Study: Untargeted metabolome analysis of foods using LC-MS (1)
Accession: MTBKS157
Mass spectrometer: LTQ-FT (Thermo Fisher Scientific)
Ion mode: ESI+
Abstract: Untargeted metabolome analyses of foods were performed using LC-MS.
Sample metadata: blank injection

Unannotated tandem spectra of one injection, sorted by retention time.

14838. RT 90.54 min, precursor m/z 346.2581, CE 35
<mz_array>328.168 279.346 310.337 329.143 293.254 304.758 297.256 325.092 311.310 223.154 169.074 243.027 225.095 284.043 231.274 195.201 227.199 211.108 261.236 303.254 326.946 269.141 191.992 237.244 219.265 318.060 275.199 235.273</mz_array>
<intensity_array>1.00 0.73 0.48 0.34 0.30 0.27 0.21 0.19 0.18 0.16 0.16 0.15 0.15 0.14 0.12 0.12 0.11 0.09 0.08 0.08 0.08 0.07 0.07 0.07 0.06 0.06 0.06 0.05</intensity_array>

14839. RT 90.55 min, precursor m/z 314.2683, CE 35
<mz_array>297.109 295.982 283.142 197.897 279.145 273.060 243.868</mz_array>
<intensity_array>1.00 0.30 0.06 0.04 0.03 0.03 0.02</intensity_array>

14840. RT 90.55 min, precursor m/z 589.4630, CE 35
<mz_array>545.357 571.355 293.220 515.492 459.413 237.023 547.688 553.461 313.192 417.453 554.291 580.123 524.707 572.362 500.155 517.671 555.863 348.427 295.248 381.232 343.143 257.820 394.484 354.290 535.600 529.371 337.365 546.472</mz_array>
<intensity_array>1.00 0.59 0.26 0.22 0.19 0.14 0.13 0.12 0.11 0.10 0.08 0.08 0.08 0.06 0.06 0.06 0.06 0.06 0.05 0.05 0.05 0.05 0.04 0.04 0.04 0.04 0.04 0.04</intensity_array>

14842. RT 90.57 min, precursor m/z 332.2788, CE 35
<mz_array>315.094 314.185 279.308 297.269 291.119 227.092 269.072 281.021 311.383 300.694 253.104 239.097 228.811 211.228 222.973 178.008 224.142 327.999 161.157 198.143 287.334 110.991 134.957 209.018 217.992 273.235 218.882 243.018</mz_array>
<intensity_array>1.00 0.83 0.73 0.45 0.39 0.28 0.27 0.27 0.23 0.20 0.15 0.14 0.12 0.11 0.11 0.10 0.10 0.09 0.09 0.08 0.07 0.07 0.06 0.06 0.06 0.06 0.05 0.05</intensity_array>

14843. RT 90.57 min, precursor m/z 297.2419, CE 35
<mz_array>280.276 240.150 238.224 239.199 221.996 256.321 95.008 198.107 197.038 109.105 252.271 155.050 281.242</mz_array>
<intensity_array>1.00 0.20 0.08 0.06 0.04 0.04 0.03 0.02 0.02 0.02 0.02 0.02 0.02</intensity_array>

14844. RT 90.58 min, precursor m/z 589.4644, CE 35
<mz_array>545.404 571.317 293.148 313.292 515.395 477.221 571.919 254.727 459.089 443.310 547.854 544.762 295.284 225.042 330.777 291.196 235.184 504.414 383.317 524.530 490.052 307.086 419.360 523.440 219.206 533.464 336.911 516.902</mz_array>
<intensity_array>1.00 0.57 0.44 0.31 0.15 0.13 0.11 0.10 0.10 0.09 0.09 0.08 0.08 0.07 0.07 0.07 0.06 0.06 0.06 0.05 0.05 0.05 0.05 0.04 0.04 0.04 0.04 0.04</intensity_array>

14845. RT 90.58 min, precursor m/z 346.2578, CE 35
<mz_array>328.173 329.120 279.193 239.195 293.317 251.119 254.728 305.328 164.964 213.147 224.787 218.890 300.365 267.137 157.077 199.109 195.010 314.853 290.243 184.996 153.017 224.036 187.070 123.019 241.172 311.180 182.983 275.290</mz_array>
<intensity_array>1.00 0.77 0.56 0.28 0.20 0.18 0.13 0.12 0.11 0.11 0.10 0.09 0.09 0.08 0.08 0.08 0.07 0.07 0.07 0.06 0.06 0.06 0.05 0.05 0.05 0.05 0.05 0.05</intensity_array>

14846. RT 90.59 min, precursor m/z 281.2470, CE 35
<mz_array>263.200 245.254 239.218 168.878 182.965 205.012 132.949 203.241 223.279 208.158 221.142 175.023 199.238 161.069 163.024 235.093 122.990 249.145 265.269 225.178 152.988 250.229 193.168 237.283 137.032 265.899 227.208 211.132</mz_array>
<intensity_array>1.00 0.98 0.33 0.11 0.11 0.08 0.07 0.07 0.06 0.06 0.06 0.06 0.06 0.06 0.06 0.06 0.05 0.05 0.05 0.05 0.04 0.04 0.04 0.04 0.04 0.03 0.03 0.03</intensity_array>

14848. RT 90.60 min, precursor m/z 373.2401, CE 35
<mz_array>355.330 279.284 265.138 354.655 281.080 273.067 161.097 337.350 356.135 169.091 311.331 332.181 143.022 299.208 263.050 259.256 231.121 277.078 170.888 364.150 141.087 203.018 257.283 119.006 346.210 313.285</mz_array>
<intensity_array>1.00 0.35 0.16 0.14 0.11 0.11 0.10 0.10 0.08 0.06 0.05 0.05 0.05 0.05 0.04 0.04 0.03 0.03 0.03 0.03 0.03 0.03 0.02 0.02 0.02 0.02</intensity_array>

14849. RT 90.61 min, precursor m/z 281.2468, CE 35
<mz_array>263.256 245.186 205.018 168.976 249.918 223.209 183.042 264.837 189.086 193.206 207.243 147.039 162.986 211.135 225.224 151.110 127.080 139.115 219.196 177.049 175.029 157.140 121.062 253.210 119.082 203.196</mz_array>
<intensity_array>1.00 0.70 0.16 0.15 0.15 0.15 0.11 0.08 0.07 0.05 0.05 0.05 0.05 0.04 0.04 0.04 0.04 0.03 0.03 0.03 0.03 0.03 0.03 0.03 0.03 0.02</intensity_array>

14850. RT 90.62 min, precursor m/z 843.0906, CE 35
<mz_array>796.517 812.669 314.319 797.246 798.683 814.465 747.903 786.908 825.175 611.810 540.089 574.018 784.931 496.302 753.544 825.795 367.296</mz_array>
<intensity_array>1.00 0.95 0.89 0.84 0.63 0.59 0.51 0.47 0.46 0.37 0.35 0.32 0.31 0.23 0.18 0.16 0.08</intensity_array>

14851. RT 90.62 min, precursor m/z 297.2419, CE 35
<mz_array>280.182 240.197 279.210 222.035 238.285 198.178 256.226 197.059 239.064 258.029 262.025 263.054 127.948 280.925 219.946 169.960</mz_array>
<intensity_array>1.00 0.17 0.12 0.06 0.05 0.05 0.04 0.04 0.03 0.03 0.03 0.03 0.03 0.03 0.02 0.02</intensity_array>

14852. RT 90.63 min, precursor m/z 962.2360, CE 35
<mz_array>931.613 681.465 946.623</mz_array>
<intensity_array>1.00 0.47 0.33</intensity_array>

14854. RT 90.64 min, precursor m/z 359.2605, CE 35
<mz_array>341.305 265.153 323.325 315.264 228.944</mz_array>
<intensity_array>1.00 0.09 0.03 0.03 0.03</intensity_array>

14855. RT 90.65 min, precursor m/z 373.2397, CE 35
<mz_array>355.218 279.238 281.189 354.266 133.003 313.116 356.245 357.212 284.903 227.042 241.167 168.871 309.902 337.285 208.067 142.870 120.972 313.775 239.094 243.045 203.011 312.128 271.110 342.420 172.963 291.129 233.261 218.069</mz_array>
<intensity_array>1.00 0.48 0.26 0.25 0.12 0.11 0.09 0.08 0.07 0.06 0.06 0.06 0.05 0.05 0.04 0.04 0.04 0.04 0.04 0.04 0.04 0.04 0.03 0.03 0.03 0.03 0.03 0.02</intensity_array>

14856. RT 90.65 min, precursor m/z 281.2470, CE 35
<mz_array>263.228 245.248 239.219 182.918 205.181 223.210 169.125 235.227 189.002 95.098 135.001 196.998 174.972 154.973 112.897 125.083 147.060 225.033 120.988 199.024 108.942 142.987 221.266 164.981 192.975 265.083 250.258 217.219</mz_array>
<intensity_array>1.00 0.62 0.40 0.15 0.14 0.13 0.13 0.07 0.06 0.06 0.05 0.04 0.04 0.04 0.04 0.04 0.04 0.04 0.03 0.03 0.03 0.03 0.03 0.03 0.03 0.03 0.03 0.02</intensity_array>

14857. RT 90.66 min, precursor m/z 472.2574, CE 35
<mz_array>454.195 267.100 431.320 291.044 452.954 418.406 423.382 419.324 395.090 455.115 433.856 147.148 269.273 439.423 403.235 207.249 178.940 371.273 441.242 220.140 201.162 397.205 355.033 325.263 209.137 324.327 383.388 426.157</mz_array>
<intensity_array>1.00 0.45 0.39 0.36 0.34 0.28 0.27 0.24 0.22 0.21 0.17 0.16 0.15 0.15 0.13 0.11 0.11 0.11 0.09 0.09 0.09 0.08 0.08 0.08 0.08 0.07 0.07 0.07</intensity_array>

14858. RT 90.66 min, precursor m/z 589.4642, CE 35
<mz_array>545.345 571.430 547.589 313.211 400.225 515.552 540.270 554.461 376.200 564.224 336.835 293.060 497.099 543.128 237.028 574.078 548.515 459.511 439.224 474.213 529.204 561.356 220.108 225.247</mz_array>
<intensity_array>1.00 0.36 0.24 0.24 0.11 0.07 0.07 0.07 0.05 0.05 0.04 0.04 0.04 0.04 0.04 0.04 0.04 0.04 0.03 0.03 0.03 0.02 0.02 0.02</intensity_array>

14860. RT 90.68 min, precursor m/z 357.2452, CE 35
<mz_array>341.275 251.251 265.202 233.218 323.018 315.311 187.144 173.006</mz_array>
<intensity_array>1.00 0.29 0.09 0.03 0.03 0.03 0.02 0.02</intensity_array>

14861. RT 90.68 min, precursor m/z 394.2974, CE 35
<mz_array>376.457 377.429 341.127 384.694 358.834 267.046 363.208 169.054 306.214 350.956 310.302 291.038 255.197 250.066 317.065 353.244 187.224 331.662 342.921 286.833 283.720 151.093 300.166 179.935 206.937 235.276</mz_array>
<intensity_array>1.00 0.85 0.49 0.40 0.35 0.26 0.24 0.20 0.19 0.18 0.17 0.16 0.16 0.11 0.11 0.10 0.10 0.09 0.08 0.08 0.07 0.06 0.05 0.04 0.04 0.04</intensity_array>

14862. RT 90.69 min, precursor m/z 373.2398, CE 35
<mz_array>355.174 279.330 281.300 265.318 356.129 313.007 227.131 357.228 229.113 152.973 285.189 135.018 364.208 168.955 216.266 161.125 301.368 270.875 311.287 231.220 287.094 339.416 215.073 167.057 133.068 257.303</mz_array>
<intensity_array>1.00 0.19 0.14 0.10 0.08 0.07 0.07 0.07 0.06 0.04 0.04 0.03 0.03 0.03 0.03 0.03 0.03 0.03 0.03 0.03 0.03 0.02 0.02 0.02 0.02 0.02</intensity_array>

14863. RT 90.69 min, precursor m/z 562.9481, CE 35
<mz_array>396.357 545.210 303.192 479.652 530.494 481.466 419.072 499.510 399.005 410.347 402.921 300.988 516.773 195.065 405.075 531.204 527.226 545.948 249.307 211.009 469.058 505.215 177.189 512.700 245.118 473.980 281.144 477.520</mz_array>
<intensity_array>1.00 0.79 0.75 0.67 0.64 0.60 0.57 0.57 0.48 0.38 0.33 0.31 0.31 0.30 0.29 0.27 0.26 0.26 0.24 0.22 0.20 0.17 0.13 0.12 0.11 0.09 0.08 0.07</intensity_array>

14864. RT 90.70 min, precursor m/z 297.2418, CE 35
<mz_array>280.170 240.051 269.195 197.952 238.154 255.246 251.300 281.211 248.945 197.233 234.253 172.078</mz_array>
<intensity_array>1.00 0.17 0.04 0.03 0.03 0.03 0.03 0.03 0.03 0.02 0.02 0.02</intensity_array>

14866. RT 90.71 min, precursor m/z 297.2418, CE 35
<mz_array>279.233 239.133 237.130 197.001 261.150 221.045</mz_array>
<intensity_array>1.00 0.19 0.06 0.05 0.04 0.04</intensity_array>

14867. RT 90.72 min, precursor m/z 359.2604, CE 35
<mz_array>341.241 251.229 265.289 323.380 186.951</mz_array>
<intensity_array>1.00 0.39 0.11 0.05 0.02</intensity_array>

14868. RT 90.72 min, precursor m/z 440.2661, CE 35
<mz_array>422.222 339.389 404.416 215.075 364.070 322.277 272.264 237.111 423.002 399.244 372.914 405.136 277.299 381.076 161.058 173.222 249.041 295.169 353.074 201.022 211.025 293.236 335.188 330.275 416.383 298.856 346.324 207.103</mz_array>
<intensity_array>1.00 0.18 0.14 0.08 0.08 0.06 0.06 0.05 0.05 0.05 0.05 0.04 0.04 0.04 0.04 0.04 0.04 0.03 0.03 0.03 0.03 0.03 0.03 0.03 0.03 0.02 0.02 0.02</intensity_array>

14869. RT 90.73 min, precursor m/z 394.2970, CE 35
<mz_array>341.317 363.388 376.395 294.054 311.052 268.281 350.074 329.334 251.286 352.755 182.942 359.362 310.128 344.651 243.098 348.009 227.073 358.313 259.121 295.992 301.681 375.386 366.438 236.037 224.185 335.283 187.150 306.955</mz_array>
<intensity_array>1.00 0.99 0.70 0.60 0.50 0.50 0.42 0.42 0.36 0.34 0.34 0.33 0.26 0.25 0.24 0.22 0.22 0.19 0.19 0.17 0.16 0.15 0.15 0.15 0.14 0.11 0.10 0.10</intensity_array>

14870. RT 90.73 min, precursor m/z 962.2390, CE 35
<mz_array>793.821 758.522 716.631 522.273 943.601 721.377 417.842 826.787</mz_array>
<intensity_array>1.00 0.59 0.58 0.56 0.46 0.45 0.23 0.18</intensity_array>

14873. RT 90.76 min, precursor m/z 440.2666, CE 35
<mz_array>421.942 353.334 422.726 386.919 404.749 191.025 211.102 339.236 346.310 239.263 412.310 313.331 247.971 205.157 189.076 381.403 298.982 277.225 365.368 371.084 401.446 348.274 197.206 263.303 267.140 379.308 394.399 341.245</mz_array>
<intensity_array>1.00 0.54 0.48 0.40 0.21 0.19 0.13 0.11 0.11 0.10 0.09 0.09 0.08 0.07 0.07 0.07 0.07 0.06 0.05 0.05 0.05 0.05 0.05 0.04 0.04 0.04 0.04 0.04</intensity_array>

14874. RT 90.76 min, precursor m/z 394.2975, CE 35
<mz_array>341.212 376.358 294.007 377.419 363.746 317.141</mz_array>
<intensity_array>1.00 0.99 0.63 0.25 0.23 0.19</intensity_array>

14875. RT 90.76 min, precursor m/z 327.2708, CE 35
<mz_array>310.252 297.091 279.167 281.980 311.232 214.196 292.255 250.188 227.254 300.291 309.205 293.257 143.984 255.320 199.976 252.310 156.082</mz_array>
<intensity_array>1.00 0.31 0.20 0.11 0.11 0.09 0.07 0.05 0.05 0.04 0.03 0.03 0.03 0.02 0.02 0.02 0.02</intensity_array>

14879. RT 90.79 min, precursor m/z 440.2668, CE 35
<mz_array>422.356 405.028 386.283 353.251 387.206 339.278 404.125 395.045 394.216 215.174 190.959 391.332 345.950 309.243 377.328 277.158 381.096 367.943 197.039 225.178 389.782 424.160 410.119 167.119 373.695 154.995 245.160 174.959</mz_array>
<intensity_array>1.00 0.62 0.50 0.33 0.29 0.25 0.23 0.21 0.17 0.16 0.15 0.14 0.14 0.13 0.12 0.12 0.12 0.11 0.11 0.10 0.10 0.09 0.08 0.08 0.07 0.07 0.07 0.06</intensity_array>

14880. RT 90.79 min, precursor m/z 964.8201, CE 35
<mz_array>816.052 784.307 713.059 829.431 642.847 947.393 581.618 846.206</mz_array>
<intensity_array>1.00 0.88 0.38 0.37 0.36 0.15 0.14 0.13</intensity_array>

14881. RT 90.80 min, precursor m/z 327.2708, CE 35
<mz_array>310.203 297.233 279.240 293.244 282.259 311.219 228.085 292.122 300.139 214.042 128.935 250.153 319.081 212.979</mz_array>
<intensity_array>1.00 0.25 0.08 0.06 0.06 0.05 0.05 0.04 0.04 0.04 0.03 0.03 0.02 0.02</intensity_array>

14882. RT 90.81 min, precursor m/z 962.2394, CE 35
<mz_array>722.851 944.461 381.091</mz_array>
<intensity_array>1.00 0.79 0.55</intensity_array>

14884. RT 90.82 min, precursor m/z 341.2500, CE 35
<mz_array>325.256 301.247 307.259 249.087</mz_array>
<intensity_array>1.00 0.07 0.06 0.03</intensity_array>

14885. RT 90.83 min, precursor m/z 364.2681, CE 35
<mz_array>346.180 286.101 346.910 193.091 333.236 320.672 132.924 111.005 313.065 135.072 315.159 125.047 178.967 305.337 329.396 323.272 149.107 143.089 280.870 155.125</mz_array>
<intensity_array>1.00 0.22 0.20 0.16 0.16 0.14 0.12 0.10 0.10 0.09 0.08 0.07 0.07 0.07 0.06 0.05 0.05 0.04 0.02 0.02</intensity_array>

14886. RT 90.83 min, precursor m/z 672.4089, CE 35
<mz_array>655.284 654.648 551.269 653.715 567.497 568.440 267.137 242.948 655.904 636.656 621.205 265.102 313.279 619.118 308.678</mz_array>
<intensity_array>1.00 0.20 0.18 0.17 0.08 0.07 0.05 0.03 0.03 0.03 0.02 0.02 0.02 0.02 0.02</intensity_array>

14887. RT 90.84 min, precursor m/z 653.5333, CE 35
<mz_array>635.791 635.114 387.030 633.376 517.216 323.175 611.220 437.477 402.798 591.495 388.969 599.680 247.255 455.291 586.497 479.132 481.749 619.276 443.281</mz_array>
<intensity_array>1.00 0.18 0.07 0.05 0.05 0.04 0.04 0.04 0.04 0.03 0.03 0.03 0.03 0.03 0.03 0.03 0.03 0.03 0.02</intensity_array>

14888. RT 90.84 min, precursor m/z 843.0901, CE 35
<mz_array>819.105 824.666 618.484 743.501 788.768 811.269 810.039 742.745 365.136 484.400 825.627 806.430 668.634</mz_array>
<intensity_array>1.00 0.56 0.42 0.36 0.32 0.29 0.25 0.20 0.18 0.17 0.13 0.07 0.07</intensity_array>

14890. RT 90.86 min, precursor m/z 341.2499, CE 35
<mz_array>323.251 305.218 187.126 142.935 183.067</mz_array>
<intensity_array>1.00 0.04 0.03 0.03 0.02</intensity_array>

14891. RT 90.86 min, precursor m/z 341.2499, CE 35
<mz_array>324.790 301.344 307.339 247.246 123.005 326.198 189.188 306.231 294.312 109.041 165.045 111.086 315.290 249.271 320.219 134.945 323.671 293.685 241.141 153.132 175.117 169.024 272.307 136.854 297.206 298.174 259.315 132.843</mz_array>
<intensity_array>1.00 0.37 0.31 0.19 0.15 0.11 0.09 0.08 0.08 0.07 0.07 0.07 0.07 0.06 0.06 0.06 0.06 0.05 0.05 0.04 0.04 0.04 0.04 0.04 0.04 0.03 0.03 0.03</intensity_array>

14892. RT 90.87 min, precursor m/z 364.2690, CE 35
<mz_array>346.255 327.987 315.193 91.915 333.198 168.867 217.834 279.036 328.870 230.886 153.055 225.136 320.234 192.979 294.735 318.179 250.056 137.051 175.065 318.872 176.919 132.943 197.017 123.050 320.920 130.975 201.096 157.064</mz_array>
<intensity_array>1.00 0.62 0.26 0.25 0.22 0.21 0.20 0.20 0.15 0.15 0.15 0.14 0.14 0.12 0.11 0.10 0.09 0.08 0.08 0.07 0.07 0.07 0.06 0.06 0.05 0.05 0.05 0.04</intensity_array>

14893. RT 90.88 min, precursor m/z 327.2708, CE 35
<mz_array>310.190 279.131 297.227 228.104 311.106 249.241 214.068 250.226 293.225 150.882 227.250 198.960 200.018 128.900 283.070 213.246</mz_array>
<intensity_array>1.00 0.21 0.20 0.05 0.05 0.04 0.04 0.03 0.03 0.03 0.03 0.02 0.02 0.02 0.02 0.02</intensity_array>

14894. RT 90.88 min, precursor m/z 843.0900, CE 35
<mz_array>797.589 796.951 714.136 545.637 310.874 626.761 743.602 487.906 413.221 834.200</mz_array>
<intensity_array>1.00 0.65 0.40 0.37 0.32 0.32 0.23 0.22 0.18 0.16</intensity_array>

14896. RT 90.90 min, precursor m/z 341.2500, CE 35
<mz_array>323.238 305.275 247.180 121.017 169.074</mz_array>
<intensity_array>1.00 0.05 0.04 0.02 0.02</intensity_array>

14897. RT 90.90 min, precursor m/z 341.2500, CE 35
<mz_array>325.327 307.149 249.286 301.269 246.994</mz_array>
<intensity_array>1.00 0.06 0.05 0.03 0.02</intensity_array>

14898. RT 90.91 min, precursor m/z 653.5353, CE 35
<mz_array>635.575 636.293 271.150 383.203 409.411 480.941 593.202 467.134 539.223 472.503 478.581</mz_array>
<intensity_array>1.00 0.04 0.04 0.04 0.04 0.03 0.03 0.02 0.02 0.02 0.02</intensity_array>

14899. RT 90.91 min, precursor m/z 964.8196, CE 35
<mz_array>921.001 946.651 947.567 453.517 929.205 433.067 403.097 615.252 537.508 952.388 344.212</mz_array>
<intensity_array>1.00 0.75 0.53 0.44 0.30 0.24 0.24 0.22 0.18 0.15 0.14</intensity_array>

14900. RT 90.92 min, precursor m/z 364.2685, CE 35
<mz_array>297.295 320.259 345.949 251.262 191.247 347.261 212.267 235.241 319.045 114.986 344.121 196.905 152.928</mz_array>
<intensity_array>1.00 0.70 0.69 0.46 0.45 0.37 0.34 0.20 0.19 0.15 0.13 0.13 0.09</intensity_array>

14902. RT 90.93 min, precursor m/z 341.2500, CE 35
<mz_array>323.287 305.312 247.148 295.217 169.029 187.112</mz_array>
<intensity_array>1.00 0.05 0.03 0.03 0.03 0.02</intensity_array>
